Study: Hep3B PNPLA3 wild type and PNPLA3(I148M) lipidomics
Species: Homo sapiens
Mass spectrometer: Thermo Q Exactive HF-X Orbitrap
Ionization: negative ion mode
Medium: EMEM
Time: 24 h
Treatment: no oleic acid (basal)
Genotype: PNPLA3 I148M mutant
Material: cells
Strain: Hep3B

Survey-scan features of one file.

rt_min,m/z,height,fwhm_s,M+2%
20.74,285.909,4.2e4,8,-
20.74,299.026,4.0e4,7,-
20.77,851.735,3.0e5,4,-
20.77,228.963,3.6e4,10,-
20.77,615.502,3.5e4,11,-
20.79,429.151,7.3e4,9,-
20.79,224.999,4.9e4,11,-
20.79,356.144,3.9e4,9,-
20.80,250.108,1.5e5,5,-
20.80,247.820,1.3e5,6,-
20.80,317.951,8.8e4,13,-
20.80,371.901,5.8e4,8,-
20.80,231.985,5.5e4,39,-
20.80,248.713,4.7e4,14,-
20.80,210.999,4.6e4,6,-
20.80,298.957,4.2e4,13,-
20.80,328.980,3.9e4,6,-
20.80,251.092,3.6e4,35,-
20.82,378.918,2.8e5,14,-
20.82,446.906,1.9e5,14,-
20.82,204.970,1.8e5,14,-
20.82,332.922,1.3e5,15,-
20.82,359.071,9.9e4,16,-
20.82,348.954,9.8e4,17,-
20.82,333.938,9.3e4,15,-
20.82,513.451,8.4e4,27,-
20.82,227.982,6.3e4,33,-
20.82,396.968,5.9e4,6,-
20.82,297.059,4.7e4,24,-
20.82,394.892,4.6e4,14,-
20.82,486.003,4.4e4,6,-
20.82,250.116,4.3e4,14,-
20.82,257.176,4.0e4,17,-
20.82,212.999,3.9e4,21,-
20.82,302.830,3.8e4,16,-
20.83,385.939,2.6e5,25,-
20.83,400.909,1.7e5,15,-
20.83,538.960,1.2e5,22,-
20.83,468.896,1.1e5,24,-
20.83,436.949,1.0e5,23,-
20.83,223.028,5.0e4,7,-
20.83,430.928,4.8e4,17,-
20.83,268.954,4.3e4,17,-
20.83,530.868,4.2e4,14,-
20.83,322.893,4.1e4,5,-
20.83,300.902,3.9e4,7,-
20.83,390.881,3.7e4,13,-
20.85,369.965,4.4e4,14,-
20.85,486.946,3.6e4,21,-
20.85,504.865,3.5e4,13,-
20.86,249.029,1.5e5,12,-
20.86,582.880,7.3e4,20,-
20.86,604.872,6.4e4,20,-
20.88,407.169,5.9e4,33,-
20.88,792.860,5.4e4,16,-
20.88,637.590,4.2e4,16,-
20.88,444.891,4.1e4,15,-
20.88,280.898,4.1e4,20,-
20.88,458.868,3.6e4,13,-
20.89,248.988,6.6e4,11,-
20.89,367.961,6.2e4,15,-
20.89,674.935,5.8e4,19,-
20.89,460.943,4.2e4,16,-
20.89,488.893,3.9e4,20,-
20.89,460.119,3.6e4,14,-
20.91,532.942,5.1e4,13,-
20.92,932.866,5.4e4,4,-
20.92,582.532,3.8e4,23,-
20.94,510.882,1.0e5,21,-
20.94,469.913,5.8e4,13,-
20.94,505.939,5.3e4,8,-
20.95,656.885,1.9e5,20,-
20.95,588.898,1.7e5,20,-
20.95,401.925,7.7e4,15,-
20.95,556.881,5.9e4,13,-
20.95,376.904,4.6e4,15,-
20.95,368.889,4.6e4,13,-
20.95,330.036,4.5e4,21,-
20.95,498.917,4.1e4,20,-
20.97,248.888,1.6e5,4,-
20.97,374.907,1.6e5,15,-
20.97,514.893,1.3e5,14,-
20.97,442.894,1.2e5,23,-
20.97,457.388,6.0e4,56,-
20.97,624.868,4.7e4,18,-
20.97,540.905,4.0e4,13,-
20.97,696.659,3.6e4,14,-
20.98,504.936,3.7e5,22,-
20.98,536.884,1.8e5,24,-
20.98,500.439,9.2e4,30,-
20.98,352.988,7.7e4,12,-
20.98,606.948,6.7e4,20,-
20.98,715.613,6.3e4,20,-
20.98,214.463,6.2e4,8,-
20.98,640.912,5.2e4,18,-
21.00,274.977,2.0e5,22,-
21.00,639.593,1.0e5,25,-
21.00,578.869,7.4e4,19,-
21.00,410.951,5.9e4,20,-
21.00,285.032,4.1e4,15,-
21.00,714.624,3.9e4,21,-
21.00,600.930,3.5e4,16,-
21.01,555.499,2.8e5,57,13
21.01,364.879,3.8e4,20,-
21.01,239.129,3.6e4,22,-
21.02,583.530,2.1e5,26,-
21.02,958.882,1.1e5,5,-
21.02,546.927,4.3e4,18,-
21.04,667.624,8.0e4,22,-
21.04,769.571,4.6e4,5,-
21.06,797.603,2.4e5,7,14
21.06,735.582,1.9e5,20,43
21.06,793.629,1.1e5,9,-
21.06,762.601,1.1e5,19,-
21.06,646.857,4.3e4,16,-
21.06,777.634,4.0e4,6,-
21.06,843.593,3.7e4,6,-
21.06,839.619,3.7e4,9,-
21.06,649.510,3.6e4,9,-
21.06,1095.850,3.5e4,5,-
21.07,859.588,9.0e4,6,-
21.07,719.586,7.2e4,18,-
21.07,695.655,6.4e4,16,-
21.07,724.873,5.4e4,15,-
21.07,300.096,4.5e4,16,-
21.09,248.891,9.6e4,7,-
21.09,462.323,4.4e4,18,-
21.09,650.868,4.3e4,19,-
21.10,572.924,5.6e4,20,-
21.10,273.981,5.0e4,22,-
21.10,672.860,4.5e4,18,-
21.11,611.562,1.5e5,56,-
21.11,932.866,1.2e5,5,-
21.11,471.404,6.0e4,29,-
21.11,453.926,5.0e4,23,-
21.11,514.454,4.4e4,27,-
21.11,716.616,4.2e4,18,-
21.13,296.892,6.2e4,6,-
21.13,464.955,4.4e4,6,-
21.13,297.162,3.9e4,57,-
21.13,571.476,3.7e4,15,-
21.14,306.919,2.0e5,14,-
21.14,214.466,9.3e4,42,-
21.14,430.069,8.6e4,39,-
21.14,248.984,7.7e4,9,-
21.14,308.916,6.1e4,10,-
21.14,240.928,5.0e4,16,-
21.14,711.687,3.6e4,27,-
21.16,310.931,3.7e5,13,-
21.16,250.964,3.6e5,12,-
21.16,248.888,2.6e5,12,-
21.16,248.948,2.4e5,6,-
21.16,300.975,2.1e5,189,-
21.16,204.970,2.0e5,12,-
21.16,248.980,1.1e5,11,-
21.16,485.420,8.2e4,57,-
21.16,541.483,8.2e4,26,-
21.16,248.932,8.2e4,11,-
21.16,650.654,7.1e4,36,-
21.16,357.011,6.1e4,13,-
21.16,248.993,6.0e4,7,-
21.16,960.893,4.9e4,11,-
21.16,330.993,4.0e4,6,-
21.16,224.999,3.5e4,17,-
21.17,931.798,1.9e5,4,-
21.17,248.936,7.9e4,9,-
21.17,239.092,7.7e4,24,-
21.17,265.951,6.0e4,14,-
21.19,248.928,6.0e4,12,-
21.19,271.228,5.0e4,11,-
21.20,336.942,7.6e4,9,-
21.20,429.151,7.1e4,8,-
21.20,387.102,4.3e4,15,-
21.20,402.885,3.7e4,11,-
21.20,356.144,3.7e4,22,-
21.22,905.782,3.2e5,4,22
21.22,362.941,1.1e5,13,-
21.22,404.929,8.9e4,12,-
21.22,215.005,5.0e4,10,-
21.22,225.007,4.9e4,8,-
21.22,223.028,3.5e4,4,-
21.25,378.918,2.9e5,13,-
21.25,267.010,1.9e5,12,-
21.25,248.975,1.7e5,7,-
21.25,879.766,1.3e5,4,-
21.25,248.941,1.2e5,15,-
21.25,359.071,7.9e4,14,-
21.25,266.932,6.9e4,11,-
21.25,294.179,6.4e4,118,-
21.25,214.462,5.5e4,6,-
21.25,280.967,3.9e4,12,-
21.26,249.036,1.5e5,5,-
21.26,332.922,1.4e5,14,-
21.26,300.902,4.5e4,12,-
21.26,318.952,4.0e4,12,-
21.26,317.965,3.8e4,9,-
21.26,394.892,3.8e4,12,-
21.26,371.045,3.5e4,13,-
21.29,249.028,6.3e4,10,-
21.29,401.925,5.9e4,7,-
21.29,376.904,5.3e4,6,-
21.29,488.893,4.5e4,5,-
21.29,556.881,4.4e4,11,-
21.29,532.943,3.8e4,26,-
21.31,588.898,2.0e5,28,-
21.31,582.881,7.4e4,9,-
21.31,392.956,5.2e4,12,-
21.31,458.868,4.0e4,11,-
21.31,390.881,3.6e4,10,-
21.32,606.947,8.7e4,28,-
21.32,604.871,7.3e4,8,-
21.32,646.857,6.0e4,20,-
21.35,294.950,2.5e5,26,-
21.37,300.096,3.6e4,33,-
21.38,737.580,8.8e4,25,-
21.38,715.613,7.2e4,24,-
21.38,763.605,6.9e4,12,-
21.38,473.283,5.2e4,10,-
21.38,792.860,4.9e4,24,-
21.39,528.470,1.5e5,25,-
21.39,798.606,1.3e5,10,-
21.39,793.629,1.2e5,12,-
21.39,859.588,1.0e5,12,-
21.39,843.593,4.2e4,8,-
21.39,624.868,3.8e4,25,-
21.41,735.582,2.1e5,27,-
21.42,777.634,4.5e4,21,-
21.42,738.583,4.2e4,24,-
21.42,811.582,4.0e4,7,-
21.42,625.577,3.6e4,7,-
21.44,797.603,2.6e5,10,-
21.44,719.587,8.4e4,20,-
21.44,724.873,6.7e4,25,-
21.44,716.617,5.0e4,23,-
21.44,769.571,4.4e4,20,-
21.44,514.455,4.1e4,14,-
21.44,677.543,3.8e4,20,-
21.44,657.475,3.7e4,23,-
21.44,248.932,3.6e4,6,-
21.46,762.601,1.4e5,12,-
21.46,736.585,1.1e5,14,-
21.46,717.611,3.9e4,23,-
21.47,522.914,6.0e4,28,-
21.47,229.906,5.3e4,25,-
21.49,367.960,4.9e4,27,-
21.49,720.590,4.2e4,25,-
21.49,295.951,4.0e4,24,-
21.50,248.984,4.9e4,5,-
21.50,692.856,4.1e4,19,-
21.51,248.885,1.2e5,8,-
21.51,663.666,1.1e5,58,-
21.51,960.897,1.1e5,4,-
21.51,580.576,5.5e4,6,-
21.53,672.859,6.1e4,25,-
21.53,526.855,4.2e4,15,-
21.53,714.844,3.8e4,23,-
21.55,296.892,6.0e4,15,-
21.56,572.924,7.3e4,26,-
21.56,248.993,3.5e4,26,-
21.58,469.913,5.5e4,17,-
21.58,280.898,4.5e4,28,-
21.58,369.965,4.5e4,28,-
21.58,505.939,3.8e4,24,-
21.59,248.936,6.2e4,10,-
21.59,227.982,6.1e4,13,-
21.59,364.879,4.5e4,25,-
21.59,596.918,3.7e4,22,-
21.59,770.961,3.5e4,20,-
21.59,299.980,3.5e4,20,-
21.59,285.031,3.5e4,21,-
21.60,503.935,4.1e4,14,-
21.60,272.019,3.8e4,10,-
21.62,499.436,2.5e5,57,-
21.62,521.913,2.4e5,24,-
21.62,510.881,1.1e5,16,-
21.62,578.869,8.0e4,26,-
21.62,546.926,5.0e4,9,-
21.62,352.988,4.9e4,17,-
21.62,330.036,3.9e4,9,-
21.62,688.957,3.6e4,23,-
21.63,504.936,3.6e5,23,-
21.63,536.884,2.0e5,28,-
21.63,612.564,7.1e4,25,-
21.63,742.922,6.0e4,22,-
21.63,273.980,5.2e4,27,-
21.63,668.627,5.0e4,21,-
21.63,723.686,4.9e4,24,-
21.63,457.078,4.5e4,12,-
21.63,597.547,3.6e4,24,-
21.65,274.977,1.9e5,28,-
21.65,569.514,5.2e4,22,-
21.66,656.885,2.2e5,26,-
21.66,249.033,1.3e5,5,-
21.66,248.892,7.6e4,5,-
21.66,410.952,6.4e4,23,-
21.66,503.882,3.6e4,28,-
21.66,581.138,3.5e4,5,-
21.68,538.960,1.2e5,30,-
21.68,442.894,1.1e5,17,-
21.68,674.935,5.9e4,27,-
21.68,248.941,4.6e4,6,-
21.68,248.985,3.9e4,5,-
21.69,396.968,3.9e4,19,-
21.69,453.014,3.7e4,5,-
21.69,554.933,3.6e4,16,-
21.71,907.797,1.1e5,4,-
21.72,378.918,2.2e5,16,-
21.72,367.907,1.4e5,19,-
21.72,332.922,1.3e5,16,-
21.72,678.685,7.2e4,29,-
21.72,404.929,5.2e4,13,-
21.74,336.942,4.2e4,18,-
21.77,317.951,7.1e4,19,-
21.77,371.901,4.0e4,28,-
21.78,677.682,1.3e5,38,-
21.78,362.941,7.6e4,15,-
21.78,776.545,3.7e4,23,-
21.80,467.447,3.3e5,203,7
21.80,509.494,2.8e5,19,-
21.80,402.985,1.9e5,31,-
21.80,485.000,1.8e5,15,-
21.80,691.697,1.4e5,14,-
21.80,593.588,1.4e5,15,-
21.80,538.529,9.6e4,15,-
21.80,440.419,8.8e4,28,-
21.80,524.513,8.2e4,20,-
21.80,435.894,6.5e4,22,-
21.80,775.791,5.4e4,17,-
21.80,734.748,5.2e4,20,-
21.80,739.718,4.9e4,27,-
21.80,484.445,4.2e4,9,-
21.81,481.463,3.4e5,204,-
21.81,453.431,2.9e5,201,-
21.81,397.369,1.7e5,223,-
21.81,705.713,1.4e5,14,-
21.81,496.482,8.9e4,15,-
21.81,511.473,7.6e4,18,-
21.81,333.938,7.3e4,17,-
21.81,747.760,7.2e4,13,-
21.81,582.881,6.1e4,15,-
21.81,767.750,4.4e4,11,-
21.81,248.980,4.3e4,4,-
21.81,311.223,4.0e4,6,-
21.81,460.943,3.8e4,17,-
21.81,512.879,3.7e4,28,-
21.81,322.893,3.7e4,10,-
21.83,551.541,1.6e5,20,-
21.83,374.907,1.5e5,15,-
21.83,470.972,1.4e5,39,-
21.83,442.894,1.2e5,18,-
21.83,579.572,1.1e5,15,17
21.83,531.408,6.4e4,20,-
21.83,392.956,4.9e4,18,-
21.83,845.870,3.9e4,11,-
21.83,532.942,3.5e4,14,-
21.84,325.184,1.8e5,213,-
21.84,565.557,1.7e5,15,-
21.84,241.996,1.6e5,9,-
21.84,411.384,1.4e5,228,-
21.84,446.906,1.4e5,28,-
21.84,510.497,1.1e5,14,-
21.84,719.728,1.0e5,14,-
21.84,297.153,9.4e4,70,-
21.84,242.994,8.1e4,9,-
21.84,486.996,7.3e4,15,-
21.84,426.403,6.9e4,17,-
21.84,308.916,6.5e4,18,-
21.84,539.505,5.4e4,18,-
21.84,817.839,4.7e4,12,-
21.84,569.496,4.7e4,11,-
21.84,762.779,3.9e4,25,-
21.84,796.785,3.6e4,6,-
21.86,523.509,2.1e5,14,-
21.86,334.997,2.1e5,22,-
21.86,537.525,2.1e5,45,-
21.86,733.744,9.7e4,15,-
21.86,303.914,4.4e4,29,-
21.86,615.503,4.4e4,33,-
21.86,368.890,4.1e4,11,-
21.86,240.928,3.8e4,11,-
21.86,795.781,3.7e4,19,-
21.87,692.701,6.3e4,15,-
21.87,803.822,4.5e4,16,-
21.87,567.536,4.1e4,19,-
21.87,1123.936,4.0e4,20,-
21.89,495.478,2.4e5,44,-
21.89,306.919,2.0e5,28,-
21.89,607.604,1.2e5,14,-
21.89,483.442,1.1e5,22,-
21.89,498.153,7.6e4,14,-
21.89,559.440,7.5e4,26,-
21.89,761.775,7.2e4,15,-
21.89,773.643,6.7e4,5,-
21.89,587.471,6.5e4,15,-
21.89,265.951,5.6e4,10,-
21.89,789.807,5.4e4,16,-
21.89,735.723,4.1e4,12,-
21.89,497.458,4.0e4,21,-
21.89,486.003,3.8e4,20,-
21.90,249.037,6.1e4,10,-
